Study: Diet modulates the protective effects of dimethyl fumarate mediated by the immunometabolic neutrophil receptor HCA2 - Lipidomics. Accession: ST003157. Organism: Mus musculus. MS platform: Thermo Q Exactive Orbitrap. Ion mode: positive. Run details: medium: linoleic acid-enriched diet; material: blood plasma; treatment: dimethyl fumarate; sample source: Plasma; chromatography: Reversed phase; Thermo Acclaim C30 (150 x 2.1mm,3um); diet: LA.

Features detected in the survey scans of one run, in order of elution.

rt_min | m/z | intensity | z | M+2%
17.68 | 789.620 | 7.3e5 | - | -
17.68 | 1404.228 | 7.0e5 | - | -
17.68 | 752.648 | 4.9e5 | - | -
17.68 | 591.570 | 3.4e5 | - | -
17.68 | 1010.752 | 3.1e5 | - | -
17.72 | 1339.205 | 2.1e6 | 1 | -
17.72 | 1298.141 | 1.5e6 | 1 | 33
17.72 | 592.573 | 3.1e5 | - | -
17.76 | 1272.126 | 2.0e6 | 1 | 37
17.76 | 638.644 | 1.8e6 | 1 | -
17.76 | 631.562 | 1.2e6 | 1 | -
17.76 | 788.652 | 8.9e5 | 1 | -
17.76 | 549.487 | 8.2e5 | 1 | -
17.76 | 608.633 | 7.1e5 | - | -
17.76 | 1128.314 | 6.7e5 | 1 | 92
17.76 | 620.633 | 5.4e5 | 1 | -
17.76 | 658.648 | 3.0e5 | - | -
17.76 | 630.615 | 2.5e5 | - | -
17.80 | 1408.178 | 8.5e6 | 1 | 44
17.80 | 1434.195 | 4.2e6 | 1 | 44
17.80 | 605.547 | 2.9e6 | 1 | 8
17.80 | 1324.157 | 1.4e6 | 1 | 42
17.80 | 660.626 | 1.4e6 | 1 | -
17.80 | 565.554 | 6.2e5 | 1 | -
17.80 | 1379.236 | 5.4e5 | 1 | -
17.80 | 600.591 | 3.2e5 | - | -
17.82 | 1460.211 | 7.0e6 | 1 | 49
17.82 | 757.574 | 6.0e6 | 1 | 22
17.82 | 764.675 | 1.8e6 | 1 | 17
17.82 | 778.665 | 1.1e6 | 1 | 12
17.82 | 777.671 | 1.0e6 | - | -
17.82 | 523.472 | 9.1e5 | 1 | -
17.82 | 809.587 | 6.6e5 | - | -
17.82 | 1102.842 | 5.0e5 | 1 | 27
17.82 | 719.618 | 4.5e5 | 1 | -
17.82 | 804.682 | 3.6e5 | - | -
17.82 | 852.680 | 3.6e5 | 1 | -
17.82 | 1350.169 | 3.3e5 | - | -
17.82 | 1510.224 | 3.3e5 | 1 | -
17.82 | 945.562 | 2.6e5 | 1 | -
17.82 | 1013.552 | 2.2e5 | 1 | -
17.86 | 786.660 | 3.6e6 | 1 | -
17.86 | 830.698 | 3.4e6 | 1 | 15
17.86 | 791.615 | 3.3e6 | 1 | 15
17.86 | 547.471 | 8.6e5 | 1 | -
17.86 | 491.409 | 5.4e5 | 1 | -
17.86 | 807.590 | 3.8e5 | - | -
17.90 | 682.671 | 5.9e5 | 1 | -
17.90 | 704.652 | 5.8e5 | 1 | -
17.90 | 1255.186 | 2.6e5 | - | -
17.90 | 884.710 | 2.4e5 | 1 | -
17.95 | 650.645 | 1.2e7 | 1 | 11
17.95 | 1391.239 | 4.4e6 | 1 | 46
17.95 | 614.624 | 2.6e6 | 1 | 9
17.95 | 1339.207 | 1.0e6 | 1 | 42
17.95 | 1365.223 | 7.7e5 | 1 | -
17.95 | 740.614 | 3.9e5 | - | -
17.95 | 602.623 | 3.4e5 | 1 | -
17.95 | 264.268 | 3.0e5 | - | -
17.95 | 944.578 | 2.6e5 | - | -
17.95 | 672.567 | 2.2e5 | - | -
17.98 | 1322.265 | 5.4e6 | 1 | 45
17.98 | 688.601 | 8.4e5 | 1 | 14
17.98 | 880.716 | 7.0e5 | 1 | -
17.98 | 709.694 | 3.4e5 | 1 | -
17.98 | 898.723 | 3.3e5 | 1 | 24
17.98 | 708.698 | 2.6e5 | - | -
18.01 | 1417.255 | 5.4e5 | 1 | 51
18.01 | 735.569 | 4.3e5 | - | -
18.03 | 846.696 | 1.5e6 | 1 | -
18.03 | 843.733 | 1.1e6 | 1 | 16
18.03 | 862.712 | 6.0e5 | 1 | 15
18.03 | 817.610 | 5.0e5 | - | -
18.03 | 1128.859 | 4.4e5 | 1 | -
18.03 | 545.457 | 3.8e5 | 1 | -
18.03 | 888.710 | 3.6e5 | 1 | -
18.03 | 978.793 | 2.3e5 | - | -
18.07 | 721.579 | 6.5e5 | 1 | 15
18.07 | 699.597 | 6.4e5 | 1 | -
18.07 | 893.665 | 3.3e5 | - | -
18.07 | 657.581 | 2.6e5 | 1 | -
18.10 | 837.656 | 3.7e5 | 1 | -
18.13 | 711.570 | 2.1e6 | 1 | 14
18.15 | 703.586 | 5.9e6 | 1 | 12
18.15 | 698.631 | 4.3e6 | 1 | 11
18.15 | 872.711 | 3.5e6 | 1 | 16
18.15 | 481.426 | 1.1e6 | 1 | 6
18.15 | 507.442 | 6.9e5 | 1 | -
18.15 | 719.560 | 5.4e5 | 1 | -
18.15 | 967.760 | 3.4e5 | 1 | -
18.15 | 894.696 | 3.3e5 | 1 | -
18.15 | 1078.844 | 2.7e5 | 1 | 22
18.19 | 817.633 | 8.6e6 | 1 | 17
18.19 | 812.678 | 8.0e6 | 1 | 19
18.19 | 729.602 | 3.1e6 | 1 | 13
18.19 | 724.646 | 2.4e6 | 1 | 15
18.19 | 1068.352 | 1.7e6 | 1 | 97
18.19 | 833.607 | 1.3e6 | 1 | 24
18.19 | 745.576 | 2.7e5 | 1 | -
18.19 | 795.651 | 2.7e5 | 1 | -
18.19 | 661.555 | 2.4e5 | 1 | -
18.21 | 1014.789 | 4.8e5 | 1 | -
18.21 | 1036.769 | 2.8e5 | 1 | -
18.25 | 843.648 | 9.4e5 | 1 | 16
18.25 | 838.693 | 8.8e5 | 1 | 23
18.25 | 1202.337 | 6.1e5 | 1 | -
18.25 | 966.756 | 4.5e5 | - | -
18.28 | 767.617 | 4.4e6 | 1 | 13
18.28 | 762.662 | 3.5e6 | 1 | -
18.28 | 783.592 | 4.8e5 | - | -
18.32 | 674.642 | 3.1e6 | 1 | 11
18.32 | 652.660 | 2.5e6 | 1 | 11
18.32 | 634.650 | 5.0e5 | 1 | -
18.32 | 622.650 | 4.5e5 | 1 | -
18.35 | 846.731 | 7.5e5 | 1 | -
18.35 | 755.616 | 4.2e5 | 1 | -
18.35 | 750.661 | 4.1e5 | 1 | 17
18.35 | 1469.263 | 4.0e5 | 1 | 71
18.35 | 633.522 | 3.7e5 | 1 | -
18.35 | 806.739 | 3.1e5 | 1 | -
18.35 | 922.725 | 3.0e5 | 1 | -
18.35 | 1562.239 | 2.7e5 | 1 | -
18.35 | 1004.808 | 2.6e5 | 1 | -
18.35 | 1154.877 | 2.5e5 | 1 | -
18.35 | 444.929 | 2.4e5 | - | -
18.38 | 833.583 | 4.0e6 | 1 | 21
18.38 | 864.707 | 2.5e6 | 1 | 19
18.38 | 1612.232 | 2.3e6 | 1 | 82
18.38 | 854.676 | 2.1e6 | 1 | 18
18.38 | 869.662 | 1.9e6 | 1 | 19
18.38 | 840.685 | 1.7e6 | 1 | 22
18.38 | 853.681 | 1.2e6 | - | -
18.38 | 713.550 | 8.4e5 | 1 | 14
18.38 | 777.618 | 6.9e5 | 1 | 21
18.38 | 645.487 | 4.9e5 | 1 | -
18.38 | 671.504 | 4.4e5 | 1 | -
18.38 | 603.441 | 4.0e5 | 1 | -
18.38 | 763.604 | 3.5e5 | 1 | -
18.38 | 739.566 | 3.2e5 | 1 | -
18.38 | 659.503 | 3.1e5 | 1 | -
18.38 | 1104.859 | 3.0e5 | 1 | 29
18.38 | 577.425 | 2.7e5 | - | -
18.38 | 696.687 | 2.4e5 | 1 | -
18.38 | 699.535 | 2.3e5 | - | -
18.38 | 535.378 | 2.3e5 | - | -
18.38 | 1607.276 | 2.3e5 | 1 | 63
18.38 | 591.441 | 2.2e5 | 1 | -
18.43 | 941.806 | 7.0e5 | 1 | 27
18.46 | 967.821 | 1.6e6 | 1 | 29
18.46 | 990.789 | 1.2e6 | 1 | -
18.46 | 687.569 | 9.7e5 | 1 | -
18.46 | 1034.753 | 4.8e5 | 1 | -
18.46 | 1481.266 | 3.0e5 | 1 | 63
18.46 | 282.279 | 2.3e5 | - | -
18.46 | 740.523 | 2.1e5 | - | -
18.50 | 686.643 | 3.1e6 | 1 | 11
18.50 | 646.650 | 1.7e6 | 1 | 12
18.50 | 664.661 | 7.5e5 | 1 | 14
18.50 | 1012.770 | 6.5e5 | 1 | -
18.50 | 791.686 | 2.8e5 | - | -
18.50 | 1007.816 | 2.7e5 | 1 | 52
18.50 | 1588.255 | 2.1e5 | 1 | 75
18.53 | 793.632 | 8.4e6 | 1 | -
18.53 | 788.676 | 8.1e6 | 1 | -
18.53 | 809.607 | 9.1e5 | - | -
18.53 | 571.472 | 2.2e5 | - | -
18.55 | 820.650 | 8.4e5 | - | -
18.55 | 771.650 | 4.3e5 | 1 | -
18.55 | 1512.221 | 3.3e5 | - | -
18.55 | 848.746 | 2.2e5 | - | -
18.58 | 1488.239 | 1.3e6 | - | -
18.58 | 988.814 | 8.5e5 | - | -
18.58 | 1515.256 | 6.9e5 | - | -
18.61 | 854.742 | 1.5e6 | - | -
18.61 | 989.548 | 1.2e6 | - | -
18.61 | 859.697 | 9.5e5 | 1 | -
18.61 | 799.602 | 6.9e5 | - | -
18.61 | 879.591 | 4.6e5 | - | -
18.65 | 733.573 | 1.1e7 | 1 | 17
18.65 | 759.588 | 7.4e6 | 1 | 25
18.65 | 785.586 | 5.0e6 | 1 | -
18.65 | 753.669 | 4.3e6 | 1 | 21
18.65 | 721.633 | 3.3e6 | 1 | -
18.65 | 1428.183 | 3.1e6 | 1 | 67
18.65 | 811.600 | 3.1e6 | 1 | 25
18.65 | 1454.198 | 2.8e6 | 1 | 59
18.65 | 739.731 | 1.9e6 | - | -
18.65 | 779.686 | 1.9e6 | - | -
18.65 | 780.680 | 1.7e6 | 1 | -
18.65 | 1506.211 | 1.7e6 | - | -
18.65 | 739.607 | 1.6e6 | - | -
18.65 | 1144.362 | 1.5e6 | - | -
18.65 | 1480.206 | 1.5e6 | 1 | 67
18.65 | 921.561 | 1.5e6 | 1 | -
18.65 | 775.557 | 1.3e6 | - | -
18.65 | 1508.219 | 1.1e6 | - | -
18.65 | 802.574 | 9.9e5 | 1 | -
18.65 | 853.575 | 9.5e5 | 1 | -
18.65 | 1142.367 | 8.4e5 | - | -
18.65 | 992.803 | 7.9e5 | - | -
